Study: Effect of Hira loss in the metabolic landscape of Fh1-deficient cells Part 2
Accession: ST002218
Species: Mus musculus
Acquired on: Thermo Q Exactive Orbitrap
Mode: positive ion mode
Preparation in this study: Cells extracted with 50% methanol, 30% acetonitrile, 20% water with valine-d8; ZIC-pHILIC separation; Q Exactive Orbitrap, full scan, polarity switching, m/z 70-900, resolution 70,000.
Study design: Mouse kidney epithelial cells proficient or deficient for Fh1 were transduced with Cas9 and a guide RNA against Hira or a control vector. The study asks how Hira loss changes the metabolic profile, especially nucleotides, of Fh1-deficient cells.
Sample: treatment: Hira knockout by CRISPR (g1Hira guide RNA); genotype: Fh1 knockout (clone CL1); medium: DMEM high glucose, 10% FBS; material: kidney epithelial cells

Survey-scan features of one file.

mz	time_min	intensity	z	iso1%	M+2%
104.071	7.36	4.7e6	1	5	-
147.044	7.36	2.1e6	-	-	-
102.128	7.42	7.1e6	1	7	-
128.071	7.44	2.1e6	-	-	-
119.049	7.46	3.0e6	-	-	-
190.107	7.46	1.9e6	1	11	-
171.113	7.48	8.5e6	-	-	-
234.077	7.50	7.9e6	-	-	-
146.117	7.52	4.1e6	-	-	-
239.139	7.52	3.7e6	1	14	-
137.079	7.52	2.4e6	1	5	-
162.112	7.55	5.6e7	1	8	-
83.060	7.55	2.7e6	-	-	-
83.060	7.61	2.5e6	-	-	-
104.071	7.63	3.5e6	-	-	-
102.128	7.63	3.4e6	-	-	-
182.081	7.67	1.7e8	1	10	1
165.054	7.67	3.4e7	1	10	1
136.076	7.67	3.3e7	1	9	-
147.044	7.67	5.8e6	-	-	-
119.049	7.67	5.1e6	-	-	-
223.108	7.67	1.9e6	1	15	-
123.044	7.69	9.7e6	1	8	-
160.133	7.75	2.0e6	1	12	-
146.117	7.86	3.3e7	1	8	-
167.048	7.98	3.1e6	1	5	4
102.128	7.98	1.9e6	-	-	-
448.051	8.26	2.0e6	-	-	-
338.050	8.28	3.0e6	-	-	-
713.066	8.30	1.9e7	1	12	81
711.069	8.30	1.6e7	1	13	-
717.060	8.30	8.4e6	1	7	42
709.072	8.30	7.6e6	-	-	-
499.057	8.30	3.8e6	-	-	-
446.053	8.30	3.3e6	-	-	-
497.060	8.30	3.0e6	-	-	-
501.054	8.30	3.0e6	-	-	-
444.056	8.30	2.8e6	-	-	-
340.047	8.30	2.6e6	-	-	-
707.075	8.30	1.8e6	1	9	-
